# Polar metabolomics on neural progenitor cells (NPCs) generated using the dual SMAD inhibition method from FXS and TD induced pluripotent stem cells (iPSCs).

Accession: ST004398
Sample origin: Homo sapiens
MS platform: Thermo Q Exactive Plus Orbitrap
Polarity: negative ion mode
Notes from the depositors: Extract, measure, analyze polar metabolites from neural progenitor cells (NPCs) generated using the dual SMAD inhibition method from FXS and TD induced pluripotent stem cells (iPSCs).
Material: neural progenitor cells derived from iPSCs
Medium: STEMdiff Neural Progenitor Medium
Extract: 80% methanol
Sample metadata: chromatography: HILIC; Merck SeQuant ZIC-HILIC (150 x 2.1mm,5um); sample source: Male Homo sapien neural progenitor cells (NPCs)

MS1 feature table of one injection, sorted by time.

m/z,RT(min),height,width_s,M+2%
149.082,9.84,1.6e5,10,-
129.029,9.84,1.6e5,10,-
164.065,9.84,1.6e5,10,-
139.014,9.84,1.5e5,7,-
168.077,9.84,1.5e5,9,-
234.099,9.84,1.5e5,4,-
231.088,9.84,1.4e5,4,-
101.034,9.84,1.4e5,33,-
139.061,9.84,1.3e5,9,-
93.008,9.87,1.1e6,7,-
90.008,9.87,8.2e5,13,-
138.066,9.87,7.9e5,9,-
201.078,9.87,5.7e5,11,-
158.046,9.87,5.6e5,7,-
94.003,9.87,5.6e5,7,-
214.073,9.87,5.0e5,27,-
213.089,9.87,4.5e5,11,-
98.035,9.87,3.9e5,6,-
160.062,9.87,3.9e5,7,-
176.046,9.87,3.6e5,7,-
174.078,9.87,3.4e5,11,-
204.088,9.87,3.3e5,7,-
146.054,9.87,3.3e5,11,-
104.024,9.87,3.2e5,14,-
425.039,9.87,3.1e5,18,-
84.019,9.87,2.9e5,9,-
158.035,9.87,2.9e5,10,-
159.030,9.87,2.8e5,7,-
199.062,9.87,2.6e5,11,-
149.035,9.87,2.5e5,11,-
123.030,9.87,2.5e5,7,-
143.035,9.87,2.4e5,11,-
97.003,9.87,2.2e5,7,-
149.054,9.87,2.2e5,6,-
169.051,9.87,2.0e5,14,-
190.061,9.87,1.8e5,11,-
560.141,9.87,1.8e5,13,-
219.088,9.87,1.8e5,14,-
155.045,9.87,1.8e5,13,-
207.088,9.87,1.7e5,10,-
76.987,9.87,1.7e5,14,-
125.071,9.87,1.6e5,11,-
212.057,9.87,1.5e5,11,-
153.066,9.87,1.5e5,20,-
115.029,9.87,1.4e5,11,-
106.043,9.87,1.4e5,9,-
535.037,9.87,2.0e5,11,-
75.007,9.89,9.0e5,7,-
426.914,9.89,2.2e5,17,-
415.037,9.89,1.9e5,14,-
304.992,9.89,1.6e5,15,-
328.937,9.90,6.3e5,20,3
529.956,9.92,2.8e5,13,-
88.987,9.92,2.3e5,24,-
438.982,9.92,1.4e5,10,-
196.012,9.92,1.4e5,9,-
351.038,9.92,1.8e5,19,-
263.475,9.94,1.1e6,10,-
135.023,9.94,3.4e5,7,-
134.046,9.94,3.3e5,41,-
723.912,9.94,3.1e5,13,-
228.996,9.94,1.5e5,20,-
625.935,9.94,3.5e5,10,18
346.948,9.94,3.3e5,23,-
264.474,9.94,1.4e5,10,-
282.020,9.96,5.4e5,10,-
326.974,9.96,1.6e5,19,-
545.969,9.97,3.4e5,13,15
625.946,9.97,2.8e5,16,-
390.955,9.99,2.4e5,23,-
685.007,9.99,1.8e5,14,-
96.965,10.01,1.7e5,19,-
75.007,10.03,8.5e5,109,-
189.051,10.03,5.3e5,11,-
387.093,10.03,2.9e5,7,-
226.073,10.03,2.6e5,11,-
153.029,10.03,2.3e5,11,-
189.041,10.03,2.3e5,7,-
218.068,10.03,2.2e5,10,-
135.023,10.03,2.2e5,11,-
188.093,10.03,2.1e5,19,-
117.045,10.03,2.0e5,29,-
215.093,10.03,1.9e5,19,-
182.046,10.03,1.7e5,17,-
267.100,10.03,1.6e5,8,-
129.029,10.03,1.5e5,23,-
93.044,10.03,1.5e5,20,-
151.070,10.03,1.4e5,9,-
289.115,10.04,9.7e5,10,3
272.000,10.04,2.3e5,11,-
308.978,10.04,2.0e5,10,-
148.062,10.06,2.1e5,9,-
207.088,10.06,2.0e5,9,-
139.014,10.06,1.6e5,16,-
119.035,10.06,1.6e5,9,-
137.035,10.08,8.0e5,7,-
211.073,10.08,2.6e5,14,-
109.003,10.08,2.2e5,9,-
182.056,10.08,1.8e5,13,-
79.029,10.08,1.8e5,16,-
141.066,10.08,1.6e5,56,-
164.065,10.08,1.5e5,14,-
96.971,10.08,1.5e5,7,-
536.069,10.09,3.5e5,9,-
362.051,10.09,1.8e5,9,-
314.880,10.11,2.5e5,14,-
254.991,10.11,1.6e5,11,-
175.035,10.13,9.4e5,10,-
132.029,10.13,8.7e5,10,-
336.887,10.13,2.4e5,14,-
454.839,10.13,1.8e5,16,-
338.989,10.13,1.6e5,9,-
241.012,10.13,3.1e5,9,-
349.054,10.13,2.4e5,11,-
356.999,10.15,6.0e5,9,-
476.959,10.15,1.7e5,9,-
378.981,10.18,1.8e5,10,-
545.103,10.18,1.4e5,10,-
96.008,10.20,7.4e5,19,-
80.964,10.20,4.0e5,6,-
563.113,10.23,9.3e5,8,6
170.996,10.23,2.1e5,86,-
117.045,10.23,1.5e5,7,-
178.073,10.23,1.4e5,6,-
393.008,10.25,4.4e5,20,-
400.994,10.25,3.9e5,10,-
200.056,10.25,3.7e5,17,-
425.081,10.25,3.3e5,10,-
212.074,10.25,1.9e5,348,-
521.022,10.25,4.5e5,13,-
424.046,10.25,1.5e5,11,-
511.105,10.27,3.4e5,10,-
629.275,10.27,2.8e5,13,-
105.018,10.27,2.2e5,57,-
540.994,10.27,1.7e5,11,-
459.066,10.27,1.7e5,6,-
75.771,10.27,1.3e5,10,-
607.175,10.28,1.1e6,7,6
629.158,10.28,3.7e5,9,-
241.083,10.28,2.3e5,9,-
615.260,10.28,1.9e5,15,-
423.043,10.30,1.0e6,11,-
325.065,10.30,9.3e5,11,-
461.027,10.30,8.9e5,13,-
146.045,10.30,7.9e5,13,-
130.032,10.30,7.7e5,10,-
96.008,10.30,7.5e5,13,-
80.964,10.30,4.0e5,6,-
102.055,10.30,2.3e5,29,-
569.239,10.30,2.2e5,13,-
244.046,10.30,2.1e5,9,-
543.003,10.30,1.8e5,14,-
443.017,10.30,1.1e6,11,-
226.035,10.30,1.7e5,10,-
122.032,10.32,1.4e5,21,-
445.025,10.34,1.8e5,14,-
402.011,10.35,1.4e5,10,-
149.008,10.37,1.6e5,10,-
76.003,10.42,2.4e5,10,-
182.046,10.42,1.4e5,7,-
96.959,10.44,1.3e6,7,-
80.964,10.44,4.7e5,6,-
117.020,10.44,3.3e5,9,-
336.888,10.44,3.2e5,19,-
118.950,10.44,2.7e5,26,-
159.030,10.44,2.5e5,9,-
148.062,10.44,2.3e5,9,-
412.883,10.44,2.2e5,17,-
143.035,10.44,2.0e5,29,-
434.865,10.44,1.9e5,18,-
94.037,10.44,1.9e5,313,-
118.003,10.44,1.8e5,9,-
218.068,10.44,1.7e5,16,-
172.070,10.44,1.7e5,9,-
215.068,10.44,1.6e5,11,-
220.084,10.44,1.5e5,4,-
206.068,10.44,1.5e5,9,-
124.014,10.44,1.4e5,7,-
167.057,10.44,1.4e5,11,-
217.084,10.44,1.4e5,6,-
135.038,10.44,1.4e5,6,-
136.014,10.44,1.3e5,13,-
137.054,10.44,1.3e5,6,-
174.946,10.46,1.0e6,23,-
289.068,10.46,6.6e5,7,-
271.057,10.46,2.3e5,9,-
216.915,10.46,1.5e5,22,-
220.899,10.46,1.4e5,21,-
454.839,10.47,1.7e5,20,-
393.073,10.49,3.2e5,10,-
314.880,10.49,2.3e5,19,-
356.862,10.49,1.9e5,21,-
234.914,10.49,1.9e5,22,-
314.894,10.49,1.3e5,19,-
98.965,10.49,1.3e5,19,-
150.970,10.51,2.8e5,12,-
338.067,10.52,3.4e5,9,-
158.943,10.54,2.4e5,17,-
292.924,10.54,1.8e5,14,-
131.044,10.54,1.4e5,10,-
